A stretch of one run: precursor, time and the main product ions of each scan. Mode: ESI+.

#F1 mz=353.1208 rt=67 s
m/z  height
84.081  868
120.081  1141
136.076  648
144.102  507
223.108  1060
266.286  460
290.198  501
302.763  506
308.160  611
353.121  10000

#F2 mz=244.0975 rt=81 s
m/z  height
95.049  405
108.045  591
113.060  409
121.065  482
126.055  425
154.086  430
155.070  608
198.113  654
227.092  500
244.097  10000

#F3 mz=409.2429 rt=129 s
m/z  height
70.066  424
84.081  10000
85.084  3962
86.088  576
86.097  415
246.149  457
247.153  739
248.155  721
311.187  330
409.243  595

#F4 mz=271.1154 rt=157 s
m/z  height
99.044  657
109.065  445
123.080  492
127.076  500
135.081  554
168.102  729
193.122  666
219.102  448
235.132  502
271.116  10000

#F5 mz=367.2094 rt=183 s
m/z  height
81.034  901
99.044  1149
109.065  874
112.112  815
121.065  984
123.044  1394
180.066  1307
205.050  1046
212.092  1591
367.208  10000

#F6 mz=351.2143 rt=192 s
m/z  height
86.096  447
95.085  447
99.044  494
109.065  843
120.081  495
153.055  652
166.086  764
175.039  499
333.204  782
351.214  10000

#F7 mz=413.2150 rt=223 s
m/z  height
95.049  1550
99.044  2134
107.086  2107
116.071  1680
125.096  1552
137.060  1383
249.124  1863
288.123  1420
290.102  1680
413.215  10000

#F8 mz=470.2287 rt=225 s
m/z  height
139.039  588
202.085  379
229.133  469
289.155  1764
290.158  947
301.155  10000
302.158  1937
345.145  411

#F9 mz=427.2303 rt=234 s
m/z  height
59.050  390
71.049  238
81.070  283
99.044  244
107.086  412
109.101  288
125.096  346
135.117  256
211.094  437
427.230  10000

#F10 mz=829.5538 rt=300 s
m/z  height
91.891  1180
136.836  567
163.076  646
435.247  983
436.254  717
437.264  10000
438.268  2037
565.841  553
643.454  592
786.091  639

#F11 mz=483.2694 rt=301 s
m/z  height
91.891  555
151.076  976
175.112  436
186.814  440
191.107  2445
205.123  913
290.852  418
436.251  656
437.264  10000
438.267  1967

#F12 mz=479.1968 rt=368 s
m/z  height
137.000  373
165.091  4375
219.006  521
343.222  10000
344.225  2117

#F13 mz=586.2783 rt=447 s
m/z  height
142.895  469
245.722  530
286.132  1016
288.147  2175
299.139  7075
300.142  822
301.155  10000
302.158  824
542.800  614
560.136  549

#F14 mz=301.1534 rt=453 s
m/z  height
70.065  593
71.086  500
80.108  468
85.073  541
89.060  1032
91.892  1622
242.140  559
257.129  881
273.160  1750
301.155  10000

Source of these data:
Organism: Homo sapiens
MS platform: Q Exactive
Study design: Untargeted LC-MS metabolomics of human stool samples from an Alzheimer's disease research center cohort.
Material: stool
Dataset: U19 Stanford ADRC Samples
Keywords: metabolomics, stool samples
